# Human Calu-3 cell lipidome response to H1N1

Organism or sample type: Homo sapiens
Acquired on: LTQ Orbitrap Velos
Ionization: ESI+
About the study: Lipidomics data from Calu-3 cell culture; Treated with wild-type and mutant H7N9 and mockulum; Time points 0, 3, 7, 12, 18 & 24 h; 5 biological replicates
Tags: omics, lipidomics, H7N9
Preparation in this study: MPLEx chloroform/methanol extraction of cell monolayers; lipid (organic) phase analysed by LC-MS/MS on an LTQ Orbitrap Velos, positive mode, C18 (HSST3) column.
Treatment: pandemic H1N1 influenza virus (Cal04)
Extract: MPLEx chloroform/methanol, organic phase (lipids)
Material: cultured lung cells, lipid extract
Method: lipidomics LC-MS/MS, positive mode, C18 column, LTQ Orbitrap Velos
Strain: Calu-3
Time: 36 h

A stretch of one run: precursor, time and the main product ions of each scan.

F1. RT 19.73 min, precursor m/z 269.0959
0-10%: 95.1012	97.0818	98.8961	119.1220	123.0583	127.1165	133.0600	135.1371	139.1321	141.0792	157.1963	165.1248	169.1655	177.0490	185.0816	187.1427	195.0091	199.1592	207.2464	209.1267	210.1590	210.9922	212.9843	215.2059	219.1440	223.2800	226.1668	227.2490	231.2500	237.0926	239.1825	241.1398	241.8434	250.1653	252.1169 | 30-100%: 251.2771

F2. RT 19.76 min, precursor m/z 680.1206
0-10%: 198.9920	410.2630	432.2527	452.0044	484.3854	491.3359	517.4298	519.1722	521.6868	546.3952	548.0657	557.2411	577.2985	591.7836	594.4637	598.4222	605.4302	617.7701	628.4405	635.3289	644.3997	655.5914 | 10-30%: 426.0992	462.2473	479.3535	480.2699	490.3906	518.4061	621.5693	622.4199	626.1438	645.5132	661.4725 | 30-100%: 619.3506	662.5144	663.4797

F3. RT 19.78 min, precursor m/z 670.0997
0-10%: 478.3051 | 10-30%: 270.0865	293.1973	311.3407	342.3434	346.3921	398.3763	411.3188	435.3332	464.4091	465.1977	466.2926	488.3715	493.4505	517.4330	524.3156	538.0115	541.5704	545.2348	548.7006	571.6611	579.3831	587.0553	594.5656	595.5483	601.5085	608.4172	613.4156	625.3935	634.4371	637.2834	661.0983 | 30-100%: 610.1089	611.4111	651.4229	652.6421

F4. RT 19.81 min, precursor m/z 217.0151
0-10%: 105.0678	111.0427	114.0898	115.0486	120.9800	133.1003	135.1140	138.9908	148.9854	157.0946	158.0094	158.9451	161.0940	161.1295	173.0782	174.9678	175.1102	175.1465	175.9825	177.0057	187.0012	199.0946 | 10-30%: 155.0680 | 30-100%: 217.0147

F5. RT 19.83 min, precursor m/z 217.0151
0-10%: 89.0909	111.0051	114.1269	115.1128	129.9778	143.1320	147.1222	158.0540	159.0883	160.0861	186.9901	189.2111 | 10-30%: 154.9534	175.0413	175.9011	200.1323 | 30-100%: 157.0620	173.1323	199.1566

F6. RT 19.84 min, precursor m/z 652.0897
0-10%: 111.0427	125.0582	157.0504	209.9854	217.1504	223.1122	273.7635	281.6876	416.7322	463.3172	466.6841	469.3929	547.0504	639.2138 | 10-30%: 171.0627 | 30-100%: 115.0738	143.0681

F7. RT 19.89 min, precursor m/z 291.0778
10-30%: 97.0995	107.0840	121.0987	123.0785	123.1153	127.0726	133.0995	135.1151	147.1158	149.1299	161.0570	175.1434	177.1639	189.1614	207.9720	217.1543	231.0326	232.7853	235.0135	235.1659	245.2252	258.8905	267.9351	273.2162	289.0905 | 30-100%: 95.0841	109.0994	179.1043	249.1818	291.0782

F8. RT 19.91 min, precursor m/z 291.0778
0-10%: 71.0653	93.0742	109.0712	121.1186	123.0791	135.0562	145.1188	160.1775	161.1200	163.1295	165.0873	172.1743	173.0009	181.1992	189.0475	191.0482	204.0156	207.1023	211.1739	215.1197	217.1757	221.1526	229.2027	231.2367	247.1917	262.8877	265.0271	289.3465 | 10-30%: 151.0656	179.1037	233.1612	235.1527	245.2091	249.1100	274.1401 | 30-100%: 273.2124

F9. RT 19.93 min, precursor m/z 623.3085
0-10%: 265.0461	381.2663	444.1545	461.2060 | 10-30%: 282.9670	605.3222 | 30-100%: 443.2712

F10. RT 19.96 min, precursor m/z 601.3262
0-10%: 193.1552	263.0983	273.1319	319.2896	363.0489	372.1773	379.7536	387.9150	395.4680	414.2627	469.2856	479.2427	482.3804	489.1868	516.0056	525.6245	567.4054	570.9993	576.5236 | 10-30%: 255.2826	262.1527	293.1805	373.0136	455.3510	459.7555	471.2419	540.4927	545.5589	565.4667	569.3931	573.0595	584.3568	592.1697 | 30-100%: 341.3290	543.4296	583.5027

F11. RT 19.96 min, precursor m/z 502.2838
0-10%: 133.0840	135.1150	145.9957	194.9999	265.2491	441.2302	502.2806 | 10-30%: 361.2660 | 30-100%: 120.9645	164.0060	339.2845	459.2417

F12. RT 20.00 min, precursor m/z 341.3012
0-10%: 97.0818	105.1261	123.1038	124.0921	138.9953	155.1627	167.0801	181.0061	193.1013	207.1066	209.1091	211.1338	231.0866	239.1957	263.1598	265.2837	268.2924	283.1786	305.0972	309.3008	324.3376 | 10-30%: 95.1248	109.1216	137.1325	219.0481	221.0566	223.1220	237.1392	245.2599	249.2220	281.1678	295.2921	325.0169 | 30-100%: 267.1931	285.2113	323.2075
